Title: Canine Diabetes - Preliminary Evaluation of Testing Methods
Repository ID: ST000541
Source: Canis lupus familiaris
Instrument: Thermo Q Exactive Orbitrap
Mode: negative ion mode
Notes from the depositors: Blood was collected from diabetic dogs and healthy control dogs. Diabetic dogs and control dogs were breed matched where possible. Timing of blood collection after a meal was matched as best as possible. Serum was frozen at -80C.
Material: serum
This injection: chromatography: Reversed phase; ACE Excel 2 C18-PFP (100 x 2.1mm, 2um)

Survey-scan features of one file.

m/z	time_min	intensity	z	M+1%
92.9276	11.24	8.5e4	-	-
113.0355	11.24	7.7e4	-	-
258.9156	11.24	8.2e4	-	-
393.1670	11.27	1.3e5	1	21
281.1393	11.27	7.5e4	1	13
227.1288	11.28	4.0e5	1	13
88.0036	11.29	1.1e5	-	-
278.9158	11.29	1.8e5	1	9
288.1452	11.30	2.9e5	1	15
214.0722	11.30	2.1e5	1	8
110.0359	11.31	1.9e5	-	-
120.0568	11.31	1.6e5	-	-
124.0516	11.31	1.5e5	-	-
171.0666	11.31	1.5e5	-	-
290.1973	11.31	1.4e5	-	-
148.0517	11.31	1.3e5	-	-
132.0568	11.31	1.1e5	-	-
133.0520	11.31	9.7e4	-	-
123.0565	11.31	7.4e4	-	-
582.3411	11.31	1.4e5	1	39
253.1444	11.31	8.1e4	1	16
187.1339	11.32	1.6e5	1	9
188.9515	11.33	7.6e4	-	-
88.9877	11.35	3.8e5	-	-
92.0250	11.35	3.7e5	-	-
98.0245	11.35	9.0e4	-	-
91.0296	11.35	7.4e4	-	-
109.0406	11.36	4.0e5	-	-
107.0361	11.36	3.5e5	-	-
136.0516	11.36	2.3e5	-	-
107.0442	11.36	1.4e5	-	-
125.0356	11.36	1.0e5	-	-
107.0249	11.36	1.0e5	-	-
111.0200	11.36	7.5e4	-	-
140.0466	11.36	9.7e4	-	-
85.0039	11.37	5.6e5	-	-
146.9660	11.38	1.2e5	-	-
534.3201	11.38	1.2e5	1	30
329.2331	11.39	2.4e5	1	20
92.0066	11.40	2.8e5	-	-
